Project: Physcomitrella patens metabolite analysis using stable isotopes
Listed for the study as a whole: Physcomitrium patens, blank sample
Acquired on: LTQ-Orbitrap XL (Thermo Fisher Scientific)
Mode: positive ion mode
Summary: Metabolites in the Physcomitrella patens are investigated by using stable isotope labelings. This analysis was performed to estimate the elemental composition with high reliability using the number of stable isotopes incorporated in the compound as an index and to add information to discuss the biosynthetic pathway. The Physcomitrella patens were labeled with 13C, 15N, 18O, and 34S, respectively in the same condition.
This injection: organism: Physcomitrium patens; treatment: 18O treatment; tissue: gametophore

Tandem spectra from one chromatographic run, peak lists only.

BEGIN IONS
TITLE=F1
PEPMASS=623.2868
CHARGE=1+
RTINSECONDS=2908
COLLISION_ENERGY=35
545.3464 128
573.2981 22
605.2186 999
END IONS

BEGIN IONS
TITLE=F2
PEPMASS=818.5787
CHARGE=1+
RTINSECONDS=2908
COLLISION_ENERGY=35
501.4721 208
514.5221 563
567.6602 192
621.5162 730
640.2415 999
641.3587 199
703.5574 465
757.8589 217
759.1170 203
759.8797 195
783.2853 423
783.9383 327
784.5681 291
801.1449 458
END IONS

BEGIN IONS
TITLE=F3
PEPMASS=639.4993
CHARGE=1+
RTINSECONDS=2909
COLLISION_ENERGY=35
267.3093 50
287.2448 81
335.3661 70
337.3519 94
361.3033 58
389.3970 58
527.4952 62
529.3741 175
541.5109 52
547.4354 599
555.3774 85
565.4467 183
603.4213 52
621.4326 999
END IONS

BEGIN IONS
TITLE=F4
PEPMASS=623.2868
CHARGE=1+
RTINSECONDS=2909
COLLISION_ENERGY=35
545.2955 126
546.4652 126
573.3424 21
574.3010 21
591.2383 22
605.3105 999
606.2764 892
END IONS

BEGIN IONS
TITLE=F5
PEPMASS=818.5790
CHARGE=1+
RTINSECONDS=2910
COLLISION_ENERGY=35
243.2625 21
287.3276 26
335.2736 348
337.3471 42
361.2740 106
497.2981 37
529.4508 27
547.5320 42
621.5596 137
639.4308 999
783.3812 87
800.4653 20
801.1874 37
END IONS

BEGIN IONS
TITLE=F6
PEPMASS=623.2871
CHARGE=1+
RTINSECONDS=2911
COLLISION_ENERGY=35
545.3138 123
605.2444 999
END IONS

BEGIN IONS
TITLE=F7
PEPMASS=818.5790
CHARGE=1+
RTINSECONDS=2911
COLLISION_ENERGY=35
273.2515 260
402.2203 190
541.7047 177
593.8635 508
621.5551 334
639.6503 231
640.4818 969
678.4403 290
757.6932 305
759.5257 294
763.7379 287
784.1901 252
801.3834 999
802.3348 361
END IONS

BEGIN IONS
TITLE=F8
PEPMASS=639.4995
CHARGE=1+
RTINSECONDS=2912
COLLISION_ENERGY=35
269.3084 80
285.2381 70
287.2720 89
335.3716 118
337.3755 95
361.3267 66
443.2310 65
529.5045 150
541.2630 67
547.4821 636
555.6188 63
565.4148 155
620.9228 64
621.5250 999
END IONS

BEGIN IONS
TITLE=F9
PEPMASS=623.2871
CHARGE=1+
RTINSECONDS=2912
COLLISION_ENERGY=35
545.2977 137
546.3358 134
591.3185 25
605.3235 999
606.2462 962
END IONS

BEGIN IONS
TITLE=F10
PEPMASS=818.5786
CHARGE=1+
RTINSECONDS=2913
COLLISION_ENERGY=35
269.2989 20
287.2206 24
335.2065 365
337.3679 50
361.3007 109
497.2475 31
529.4854 28
547.4175 53
621.3801 158
639.4963 999
782.7845 22
783.4723 97
801.1555 29
END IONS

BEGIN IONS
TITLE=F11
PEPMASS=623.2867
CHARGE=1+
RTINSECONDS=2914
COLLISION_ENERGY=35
545.3203 141
605.2770 999
END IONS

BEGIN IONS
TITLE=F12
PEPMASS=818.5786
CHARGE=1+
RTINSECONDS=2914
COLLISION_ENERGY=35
362.2826 304
363.3692 270
507.3536 210
522.2926 185
548.6144 208
639.3765 999
640.5164 946
646.3762 219
663.4507 262
733.2633 180
783.4432 638
784.7982 234
799.3677 288
801.5556 312
END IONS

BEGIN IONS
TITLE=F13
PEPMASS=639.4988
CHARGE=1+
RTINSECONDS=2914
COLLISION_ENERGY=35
269.2541 77
285.2807 91
287.2327 79
335.2399 72
337.3274 52
389.3028 57
527.3226 103
529.4933 194
541.5466 77
547.4821 476
555.5368 66
565.4323 141
603.6913 66
621.5359 999
END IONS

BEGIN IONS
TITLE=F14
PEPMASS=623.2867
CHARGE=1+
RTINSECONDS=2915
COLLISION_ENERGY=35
545.3436 135
546.3149 129
573.2823 22
574.3715 25
605.3115 999
606.2613 979
END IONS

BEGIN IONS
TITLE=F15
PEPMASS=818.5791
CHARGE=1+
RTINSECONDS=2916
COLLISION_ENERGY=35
243.2893 27
287.2029 29
335.2725 385
337.2557 29
361.2699 104
497.2911 28
529.4231 23
547.5370 45
621.4493 146
639.4288 999
783.3638 95
END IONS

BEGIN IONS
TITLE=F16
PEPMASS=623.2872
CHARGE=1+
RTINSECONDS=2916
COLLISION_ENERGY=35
545.2955 141
605.2853 999
END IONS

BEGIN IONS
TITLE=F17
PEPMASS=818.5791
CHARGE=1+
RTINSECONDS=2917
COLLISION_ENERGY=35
289.2709 297
335.3676 847
361.3161 613
471.5775 424
491.4040 318
492.6636 458
591.2097 419
622.6202 403
639.5277 319
640.3721 999
687.5515 376
700.6936 292
783.1538 580
801.0820 961
END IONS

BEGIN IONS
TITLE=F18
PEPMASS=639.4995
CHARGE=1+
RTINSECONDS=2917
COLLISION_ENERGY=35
287.2547 58
311.2997 52
335.2412 89
337.3782 89
369.4510 48
389.2764 46
406.8253 71
527.4330 59
529.3685 145
541.4453 83
547.4114 562
555.4036 108
565.5037 135
621.4495 999
END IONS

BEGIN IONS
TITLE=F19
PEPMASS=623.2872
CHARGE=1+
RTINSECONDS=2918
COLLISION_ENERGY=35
545.3177 130
546.3594 139
591.2691 23
592.3286 22
605.2798 775
606.2497 999
END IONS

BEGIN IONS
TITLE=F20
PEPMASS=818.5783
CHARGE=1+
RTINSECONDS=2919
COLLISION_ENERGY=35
243.2555 29
269.3209 26
287.2437 24
335.2547 391
337.3278 45
361.3765 122
497.1974 43
529.3630 32
547.4614 73
621.5298 169
639.4244 999
747.2403 24
783.2746 113
801.0849 38
END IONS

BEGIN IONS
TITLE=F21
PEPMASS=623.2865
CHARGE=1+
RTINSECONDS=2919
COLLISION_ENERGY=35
545.3109 134
605.2587 999
END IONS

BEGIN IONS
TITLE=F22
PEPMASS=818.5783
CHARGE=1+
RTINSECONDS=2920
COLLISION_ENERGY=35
255.1075 339
335.3411 384
336.4105 852
439.3898 353
535.1257 359
562.4683 400
639.8826 999
647.6203 403
675.6535 327
724.6235 321
750.2883 372
784.2584 741
801.3958 852
802.0128 366
END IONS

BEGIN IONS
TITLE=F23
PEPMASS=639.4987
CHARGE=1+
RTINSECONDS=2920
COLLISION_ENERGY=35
269.2008 57
285.2811 74
287.2746 58
335.2757 128
389.4178 62
395.3630 65
487.4156 75
529.4319 169
541.3659 63
547.3843 485
555.4210 71
565.6008 115
603.5106 63
621.4222 999
END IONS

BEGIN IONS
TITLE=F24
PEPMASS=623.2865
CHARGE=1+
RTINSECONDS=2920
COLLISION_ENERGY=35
545.2990 144
546.3078 129
591.3131 22
605.3040 999
606.2459 874
END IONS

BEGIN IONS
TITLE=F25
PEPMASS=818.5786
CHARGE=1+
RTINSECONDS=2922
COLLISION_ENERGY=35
243.2098 26
269.3088 23
287.2041 24
335.2366 363
337.3379 39
361.2594 113
497.3114 33
529.3815 25
547.5194 65
565.4406 20
621.4772 137
639.3921 999
783.3378 105
801.2646 41
END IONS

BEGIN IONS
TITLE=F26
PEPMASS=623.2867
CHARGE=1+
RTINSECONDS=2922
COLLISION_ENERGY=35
545.3547 140
605.2339 999
END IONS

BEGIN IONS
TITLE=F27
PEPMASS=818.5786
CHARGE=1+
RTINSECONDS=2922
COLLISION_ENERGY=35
325.8491 226
335.3918 376
367.0886 213
433.0471 161
471.2243 200
488.7032 240
507.5173 270
621.7975 243
640.1498 999
640.8125 548
672.6624 147
758.7728 168
783.3524 330
801.3387 227
END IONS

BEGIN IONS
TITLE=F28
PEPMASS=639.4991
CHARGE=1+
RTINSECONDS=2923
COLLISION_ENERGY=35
287.2774 84
335.2661 78
337.2759 89
359.2382 46
361.2906 49
387.1179 58
389.2646 48
511.4996 50
529.5688 104
547.4781 472
555.4040 62
565.3040 113
603.5156 77
621.4539 999
END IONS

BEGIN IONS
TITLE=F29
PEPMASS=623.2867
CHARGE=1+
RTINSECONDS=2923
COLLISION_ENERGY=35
545.3188 138
546.4529 102
573.2825 22
591.3235 21
605.3013 999
606.2742 652
END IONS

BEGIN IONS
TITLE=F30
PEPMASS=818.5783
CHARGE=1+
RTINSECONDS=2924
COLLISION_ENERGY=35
243.2522 24
269.2154 28
287.1901 21
335.3219 355
337.3326 38
361.3282 100
497.2249 24
529.3934 20
547.4948 55
621.5820 152
639.4883 999
783.3422 96
801.1679 24
END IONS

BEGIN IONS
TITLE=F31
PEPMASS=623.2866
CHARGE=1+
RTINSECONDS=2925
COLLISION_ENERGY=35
545.2809 140
573.3627 21
605.2297 999
END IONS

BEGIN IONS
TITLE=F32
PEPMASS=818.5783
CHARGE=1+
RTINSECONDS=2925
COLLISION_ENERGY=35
309.3537 101
336.3798 96
502.6722 153
528.5549 132
548.6418 279
563.5281 138
608.4565 126
613.1592 111
640.0731 999
640.9077 393
677.6678 94
745.6484 130
800.5784 146
801.6829 255
END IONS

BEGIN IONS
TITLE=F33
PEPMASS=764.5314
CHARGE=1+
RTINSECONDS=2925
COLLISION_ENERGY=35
333.0837 28
335.2438 52
475.5430 84
567.4118 198
585.4227 999
603.2710 29
622.3040 79
650.5269 31
711.8876 33
717.3437 39
729.2697 29
744.2651 45
745.3854 88
746.3476 118
END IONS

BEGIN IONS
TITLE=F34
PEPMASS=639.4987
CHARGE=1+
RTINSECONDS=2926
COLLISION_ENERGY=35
269.3120 55
285.1669 68
287.0926 59
335.2736 64
337.3020 54
347.2762 48
387.1396 46
529.5236 104
541.4793 48
547.4662 404
555.5240 63
593.4647 59
603.3364 62
621.4673 999
END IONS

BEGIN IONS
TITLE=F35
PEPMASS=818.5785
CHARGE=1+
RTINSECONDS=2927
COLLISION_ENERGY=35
287.3151 31
335.2309 361
337.3235 24
361.3100 106
497.2804 35
529.3780 22
547.6107 44
621.4733 154
639.3935 999
783.2376 110
801.1987 31
END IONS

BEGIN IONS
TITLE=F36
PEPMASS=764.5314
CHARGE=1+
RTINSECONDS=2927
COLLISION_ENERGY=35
307.2027 39
309.1546 35
335.3521 73
475.5181 35
477.4656 26
493.4081 28
567.4962 277
584.7692 81
585.4843 999
728.8875 63
729.5718 87
745.2704 24
746.2492 55
747.3519 50
END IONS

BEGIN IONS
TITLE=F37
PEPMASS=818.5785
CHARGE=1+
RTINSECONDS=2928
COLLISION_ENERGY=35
244.0267 135
335.2949 440
336.2267 270
357.9741 280
361.3271 183
603.3891 143
622.5264 257
639.5331 204
640.4733 999
730.6812 133
737.8068 120
759.2942 361
783.2817 194
784.4484 706
END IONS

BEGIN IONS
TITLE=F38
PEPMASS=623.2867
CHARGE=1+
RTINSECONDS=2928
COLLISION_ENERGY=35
545.2826 142
573.3465 20
591.3591 20
605.2474 999
END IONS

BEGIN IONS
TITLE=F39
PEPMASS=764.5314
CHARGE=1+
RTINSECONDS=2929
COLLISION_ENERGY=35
335.2610 62
447.7385 122
450.5308 86
459.1369 74
553.2444 70
561.3933 109
568.1892 82
585.2869 210
586.4516 999
653.6643 119
691.2166 159
717.5114 70
729.5986 256
747.4382 403
END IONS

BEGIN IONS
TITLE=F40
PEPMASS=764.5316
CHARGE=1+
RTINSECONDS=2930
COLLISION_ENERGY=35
307.2440 28
335.3386 46
567.4900 140
585.3727 999
729.4179 43
END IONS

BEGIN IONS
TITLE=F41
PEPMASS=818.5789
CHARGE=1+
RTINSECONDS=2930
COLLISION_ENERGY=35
335.2696 222
349.4107 78
361.3182 56
547.2703 114
604.5757 70
621.4501 259
639.4698 999
651.3537 90
655.4191 91
733.4041 60
765.1451 66
783.4961 125
798.9993 58
800.1800 309
END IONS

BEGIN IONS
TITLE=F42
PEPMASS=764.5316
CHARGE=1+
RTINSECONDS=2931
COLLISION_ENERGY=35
309.1251 124
355.2831 151
516.7440 176
567.7789 231
568.6460 166
586.3765 999
635.3495 107
653.3772 283
663.3204 107
671.4982 96
712.5222 161
730.3224 164
746.6884 106
747.6259 464
END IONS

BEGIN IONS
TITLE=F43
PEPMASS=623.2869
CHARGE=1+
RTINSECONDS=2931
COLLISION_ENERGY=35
545.2839 142
591.2202 21
605.2287 999
END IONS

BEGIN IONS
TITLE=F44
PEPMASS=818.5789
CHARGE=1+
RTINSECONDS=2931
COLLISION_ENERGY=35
511.4940 248
522.2918 272
622.3994 690
639.0153 635
639.7778 462
640.6004 999
687.3738 444
705.4310 304
761.5872 248
784.4446 493
800.3505 727
801.5867 973
802.2982 375
809.9252 252
END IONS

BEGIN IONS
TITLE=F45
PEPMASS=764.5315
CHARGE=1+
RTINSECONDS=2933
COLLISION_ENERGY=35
307.3537 32
335.2572 51
475.3284 22
493.4804 26
567.4064 141
585.3881 999
729.2338 50
END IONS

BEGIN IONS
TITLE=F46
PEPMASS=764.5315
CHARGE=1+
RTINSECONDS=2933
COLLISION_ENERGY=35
335.3656 113
550.4839 92
568.2541 180
586.0891 999
586.7412 368
653.6574 150
663.4890 56
703.1802 56
706.3568 63
712.2607 120
715.7601 58
729.4433 134
730.3317 147
747.4003 331
END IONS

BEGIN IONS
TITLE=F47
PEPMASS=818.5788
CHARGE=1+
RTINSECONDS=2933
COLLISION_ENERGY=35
241.1594 90
293.1169 87
335.2675 424
469.5419 109
476.1198 97
540.8184 100
561.3571 203
588.5804 98
621.2625 94
628.4268 182
639.5655 999
786.1581 229
800.0706 437
801.0961 226
END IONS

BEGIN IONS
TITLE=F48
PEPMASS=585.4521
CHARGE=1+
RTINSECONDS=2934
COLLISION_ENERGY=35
335.2875 44
395.2983 48
461.3828 59
473.3622 46
475.3087 197
487.3068 59
489.4626 48
493.3685 422
501.4321 49
511.4156 168
515.3975 70
529.3801 81
549.4188 62
567.3734 999
END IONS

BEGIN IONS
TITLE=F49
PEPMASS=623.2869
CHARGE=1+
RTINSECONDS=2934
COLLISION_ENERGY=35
545.2693 141
591.3054 21
605.2431 999
END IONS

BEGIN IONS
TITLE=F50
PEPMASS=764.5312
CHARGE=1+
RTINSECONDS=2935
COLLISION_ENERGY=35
307.3093 29
335.3064 50
493.4916 31
567.3755 142
585.4055 999
729.2910 47
END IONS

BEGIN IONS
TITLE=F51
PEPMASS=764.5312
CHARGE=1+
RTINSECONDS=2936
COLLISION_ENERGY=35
476.4086 90
510.2562 95
516.8692 95
542.8217 107
568.5480 243
585.5111 214
586.5458 999
607.6292 88
621.4686 80
643.2830 158
653.5320 161
695.0829 72
711.2947 72
747.9003 246
END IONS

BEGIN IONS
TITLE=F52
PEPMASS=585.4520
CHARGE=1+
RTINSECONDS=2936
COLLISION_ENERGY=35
309.3221 54
335.2194 52
337.2733 59
461.3787 85
473.3970 55
475.3802 210
487.4786 81
493.4374 445
501.3157 69
511.3666 175
515.4073 46
529.3951 81
549.4485 64
567.3938 999
END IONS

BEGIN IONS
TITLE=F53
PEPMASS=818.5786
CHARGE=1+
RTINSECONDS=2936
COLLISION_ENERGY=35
243.0386 117
265.2456 78
275.3339 87
335.3793 307
361.2051 78
441.3552 91
543.3073 119
573.4707 108
621.1360 78
639.5696 999
650.6463 115
757.5585 83
783.1818 239
800.5519 153
END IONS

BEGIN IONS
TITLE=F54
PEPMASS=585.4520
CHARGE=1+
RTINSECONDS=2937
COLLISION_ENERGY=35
461.4377 60
475.4156 176
476.3664 73
487.3967 87
489.4250 55
493.4548 441
494.3839 221
501.4451 66
511.3516 202
512.4006 100
529.4582 70
549.4643 67
567.4123 999
568.4891 484
END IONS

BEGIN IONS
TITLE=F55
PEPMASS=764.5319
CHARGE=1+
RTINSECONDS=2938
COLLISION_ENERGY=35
307.1848 29
335.3308 46
493.3732 24
567.4255 141
585.3842 999
729.3177 53
END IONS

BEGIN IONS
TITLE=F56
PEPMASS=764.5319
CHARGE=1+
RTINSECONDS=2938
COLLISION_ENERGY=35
305.2575 51
333.1685 47
462.3421 49
471.5200 54
477.9668 61
483.4850 57
496.8188 52
568.4486 165
585.4191 91
586.5411 999
653.4293 228
730.4470 104
743.3912 73
747.4616 176
END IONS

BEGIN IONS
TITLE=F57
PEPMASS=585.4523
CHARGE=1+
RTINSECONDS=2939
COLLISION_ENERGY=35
309.3473 49
335.3035 59
337.2501 52
461.4105 68
473.4433 49
475.5198 180
487.4050 68
493.4439 451
501.4140 64
511.3934 189
515.4555 49
529.5511 70
549.4592 72
567.3955 999
END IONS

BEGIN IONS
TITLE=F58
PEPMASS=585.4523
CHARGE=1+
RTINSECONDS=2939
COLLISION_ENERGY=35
355.4074 58
461.3938 72
475.4590 218
476.4465 91
487.4202 84
493.4567 518
494.4632 269
501.2756 67
511.4025 230
512.3839 123
529.2739 100
549.3839 69
567.3956 999
568.4696 594
END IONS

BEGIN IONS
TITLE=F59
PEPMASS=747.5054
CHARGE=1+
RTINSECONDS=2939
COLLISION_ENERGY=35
417.3320 49
447.1754 62
451.2834 75
491.3533 57
583.3388 59
585.4141 999
637.7626 55
651.6509 54
662.7469 61
669.5519 66
677.5549 62
693.5045 177
711.3495 206
729.3449 543
END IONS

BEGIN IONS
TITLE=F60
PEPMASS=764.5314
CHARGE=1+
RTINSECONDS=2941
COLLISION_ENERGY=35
307.2749 29
335.3250 53
493.5186 26
567.4069 133
585.3616 999
729.4426 45
END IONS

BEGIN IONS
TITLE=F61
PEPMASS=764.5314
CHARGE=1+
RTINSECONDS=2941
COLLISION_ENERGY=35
469.3353 87
494.6877 66
503.1030 60
504.4086 103
515.4688 78
568.4863 123
585.3900 377
586.5407 999
653.4725 193
691.4293 111
701.5240 88
730.2870 200
746.9657 245
747.6578 411
END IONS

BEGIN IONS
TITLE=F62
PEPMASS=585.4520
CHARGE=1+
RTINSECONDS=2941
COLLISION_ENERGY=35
307.3118 53
335.3656 56
337.2933 49
461.3978 71
473.4490 61
475.3856 201
487.4266 92
493.4028 473
501.4332 71
511.3912 189
515.4274 70
529.4205 74
549.4708 84
567.4009 999
END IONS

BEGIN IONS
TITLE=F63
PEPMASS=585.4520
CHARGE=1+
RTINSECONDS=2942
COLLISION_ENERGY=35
335.3564 50
461.4008 59
475.3303 216
476.4216 68
487.4259 79
493.4274 470
494.4445 165
501.3781 72
511.4462 207
512.4412 75
529.4582 61
549.4638 67
567.3825 999
568.4979 380
END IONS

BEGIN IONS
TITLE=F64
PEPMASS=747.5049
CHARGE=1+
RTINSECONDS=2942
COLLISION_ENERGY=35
405.2178 66
479.2792 60
583.5651 100
585.4317 999
595.1845 133
631.5362 98
651.4970 131
659.5118 74
669.4791 184
693.2831 126
711.5240 291
728.3133 101
729.3539 430
730.0201 68
END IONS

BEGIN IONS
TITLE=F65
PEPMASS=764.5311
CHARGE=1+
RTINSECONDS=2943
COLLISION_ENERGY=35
307.2363 25
335.2917 49
493.3389 24
567.4803 140
585.3552 999
729.4012 47
END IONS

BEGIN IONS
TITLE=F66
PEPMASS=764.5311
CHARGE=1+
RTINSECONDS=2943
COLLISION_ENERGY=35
218.2699 70
336.2417 65
390.1469 133
421.4642 66
475.1295 126
521.4750 76
568.0327 101
585.3813 99
586.4837 999
623.4860 186
653.5292 63
730.1196 151
746.6312 88
747.7894 194
END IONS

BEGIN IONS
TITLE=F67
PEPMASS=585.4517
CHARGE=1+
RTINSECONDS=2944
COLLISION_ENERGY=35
335.3169 57
395.4015 50
433.3787 46
461.3630 86
475.4575 203
487.4761 67
489.4298 64
493.4398 453
501.4279 76
511.3797 215
515.3917 53
529.3796 47
549.4429 66
567.3884 999
END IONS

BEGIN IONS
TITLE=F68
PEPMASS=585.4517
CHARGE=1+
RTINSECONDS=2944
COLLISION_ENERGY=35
309.3132 57
461.3743 62
473.3099 58
475.4628 189
487.3819 78
493.4204 455
494.4233 154
501.3375 82
511.3575 221
512.4005 72
529.4471 75
549.4219 71
567.3701 999
568.4380 361
END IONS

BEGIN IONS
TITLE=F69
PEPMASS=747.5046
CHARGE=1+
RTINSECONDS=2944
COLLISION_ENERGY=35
335.1643 61
497.4453 76
583.6119 128
585.5220 999
651.2939 160
655.4009 84
669.1215 86
679.5916 60
692.8939 68
693.6080 208
711.0823 146
711.7880 191
728.5208 219
729.4250 711
END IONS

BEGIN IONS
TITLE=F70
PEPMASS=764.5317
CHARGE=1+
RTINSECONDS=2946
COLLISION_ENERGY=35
307.2211 28
335.1928 40
567.4223 162
585.4388 999
729.4705 46
END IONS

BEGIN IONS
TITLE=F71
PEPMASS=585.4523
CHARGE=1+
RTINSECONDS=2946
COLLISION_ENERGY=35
309.3144 42
335.3433 69
337.3389 49
461.3898 72
473.4750 44
475.3320 195
487.3763 46
493.3525 440
501.5312 54
511.3409 209
515.4855 75
529.4545 71
549.4360 86
567.3744 999
END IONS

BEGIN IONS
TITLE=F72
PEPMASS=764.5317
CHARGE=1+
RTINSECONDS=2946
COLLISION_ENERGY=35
305.7376 44
335.3908 37
337.3281 40
475.3580 64
567.9043 83
568.9114 73
585.3133 325
586.3710 999
586.9949 49
707.6146 43
716.0637 76
730.4611 45
733.4079 63
747.7778 115
END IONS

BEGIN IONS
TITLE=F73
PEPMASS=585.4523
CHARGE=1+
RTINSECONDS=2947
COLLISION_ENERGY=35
461.3660 63
475.4042 171
476.4536 63
487.3534 80
493.4269 470
494.4359 165
501.3529 64
511.3980 219
512.4361 77
515.4243 62
529.4933 72
549.4643 60
567.4316 999
568.5172 378
END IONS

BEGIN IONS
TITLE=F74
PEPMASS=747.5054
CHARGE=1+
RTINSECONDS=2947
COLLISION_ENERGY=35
335.3385 55
497.1371 49
559.1415 63
567.3826 53
585.3885 999
627.4692 122
651.5057 101
669.0555 158
669.6871 118
675.0887 64
693.5295 120
711.4654 235
728.6232 109
729.3162 739
END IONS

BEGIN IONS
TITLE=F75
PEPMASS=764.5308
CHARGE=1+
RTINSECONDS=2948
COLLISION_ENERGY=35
307.2233 27
335.3273 48
493.4747 26
567.4283 132
585.4066 999
729.3902 45
END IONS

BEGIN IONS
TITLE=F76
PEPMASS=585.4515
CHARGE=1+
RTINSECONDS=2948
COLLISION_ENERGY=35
309.3453 55
335.3452 57
461.2708 73
473.3981 51
475.5142 163
487.5722 79
489.4628 51
493.3794 430
501.5041 66
511.4017 220
515.4576 63
529.4479 59
549.4591 78
567.4243 999
END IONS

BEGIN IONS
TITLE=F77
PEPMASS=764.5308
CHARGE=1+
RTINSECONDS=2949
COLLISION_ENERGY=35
403.3453 39
411.9711 45
494.3739 43
497.7030 42
530.5166 37
568.4462 130
585.3586 225
586.4542 999
631.6827 43
729.4276 40
730.0837 135
730.7094 40
747.2706 285
748.1091 71
END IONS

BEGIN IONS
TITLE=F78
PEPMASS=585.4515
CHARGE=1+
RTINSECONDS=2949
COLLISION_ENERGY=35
461.3372 71
475.4336 175
476.4088 70
487.3845 80
493.4160 454
494.4464 203
501.3900 72
511.3541 227
512.5112 93
515.3808 61
529.4461 59
549.5139 72
567.4293 999
568.4468 454
END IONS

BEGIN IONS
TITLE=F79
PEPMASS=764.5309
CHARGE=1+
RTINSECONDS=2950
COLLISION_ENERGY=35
307.2433 25
335.3341 46
493.4385 27
567.4242 152
585.4011 999
729.4029 54
END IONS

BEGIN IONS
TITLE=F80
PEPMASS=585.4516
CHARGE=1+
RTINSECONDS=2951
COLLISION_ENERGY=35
307.2808 64
335.3303 60
337.3087 57
461.4665 80
473.3560 62
475.3698 200
487.3560 77
493.4683 439
501.3467 75
511.4603 230
515.4382 57
529.4510 85
549.4711 90
567.4085 999
END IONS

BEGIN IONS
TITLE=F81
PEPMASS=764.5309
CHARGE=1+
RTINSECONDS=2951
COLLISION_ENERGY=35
327.0341 67
431.4080 31
460.3610 49
494.4692 50
511.3254 32
514.9806 39
565.1474 39
568.4846 157
585.6780 562
586.4086 999
653.3975 50
722.0129 44
747.5378 142
748.8342 31
END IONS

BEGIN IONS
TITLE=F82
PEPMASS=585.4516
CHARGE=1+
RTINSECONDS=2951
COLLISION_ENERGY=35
461.3276 84
475.4109 185
476.4494 93
487.3996 81
493.4257 459
494.4602 194
501.3635 79
511.3957 237
512.4313 70
515.4504 60
529.2987 82
549.5191 77
567.3762 999
568.4598 410
END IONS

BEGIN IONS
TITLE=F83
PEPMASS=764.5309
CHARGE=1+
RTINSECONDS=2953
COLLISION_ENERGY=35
307.3506 32
335.2397 50
475.4556 22
493.3974 24
567.4615 140
585.4303 999
729.2949 49
END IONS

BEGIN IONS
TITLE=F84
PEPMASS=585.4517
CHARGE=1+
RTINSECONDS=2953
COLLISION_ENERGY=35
309.3690 57
335.2540 49
447.3975 46
461.4382 65
475.4722 199
487.4128 65
489.3469 41
493.4549 405
501.4526 84
511.3781 187
515.3583 59
529.3973 83
549.4916 66
567.4343 999
END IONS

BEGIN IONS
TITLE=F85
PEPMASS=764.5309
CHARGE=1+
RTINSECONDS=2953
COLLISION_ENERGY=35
307.3281 37
336.2359 32
349.2768 28
478.4812 35
498.5101 25
503.8800 34
531.5867 32
568.4897 130
585.3416 189
586.4755 999
653.5009 40
730.2882 35
737.4954 44
747.5027 123
END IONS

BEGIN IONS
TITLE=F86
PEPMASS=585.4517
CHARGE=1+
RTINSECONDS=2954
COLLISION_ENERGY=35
461.2294 85
475.4470 193
476.4802 95
487.4048 98
493.4582 507
494.5075 220
501.4752 62
511.3546 251
512.4075 117
515.4118 72
529.3674 82
549.4713 79
567.4643 999
568.4716 554
END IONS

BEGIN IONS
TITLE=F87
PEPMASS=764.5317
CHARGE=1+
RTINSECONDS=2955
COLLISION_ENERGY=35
307.3362 28
335.3291 42
475.4727 20
493.4996 25
567.3586 151
585.3865 999
729.2967 55
END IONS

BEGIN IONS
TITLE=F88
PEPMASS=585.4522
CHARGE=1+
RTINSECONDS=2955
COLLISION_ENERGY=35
309.2610 62
335.3885 63
461.3248 58
473.4809 44
475.4094 206
487.4210 58
489.3317 54
493.4335 429
501.4887 67
511.3885 210
515.3998 48
529.4355 72
549.3454 67
567.4697 999
END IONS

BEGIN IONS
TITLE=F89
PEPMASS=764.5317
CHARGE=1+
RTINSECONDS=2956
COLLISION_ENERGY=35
389.2694 43
462.4557 40
469.5334 44
489.3557 44
494.0699 42
516.6245 48
568.4996 104
585.4428 123
586.3982 999
653.4952 66
679.8328 45
702.5277 54
730.2967 60
747.5423 300
END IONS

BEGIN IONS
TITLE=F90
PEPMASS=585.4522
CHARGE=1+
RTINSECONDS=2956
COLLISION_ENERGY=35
461.3375 67
473.4946 51
475.3416 195
487.4385 70
493.4675 471
494.4489 125
501.3318 65
511.3937 235
512.4321 58
515.3580 72
529.3525 70
549.4645 81
567.4085 999
568.4059 259
END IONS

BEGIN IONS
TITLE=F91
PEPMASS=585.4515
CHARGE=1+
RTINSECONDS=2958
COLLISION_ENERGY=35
309.2841 53
337.2138 48
395.3951 56
461.3096 78
473.4622 72
475.4286 196
487.4547 70
493.3878 449
501.4007 76
511.4117 204
515.4956 52
529.3223 75
549.4265 75
567.4716 999
END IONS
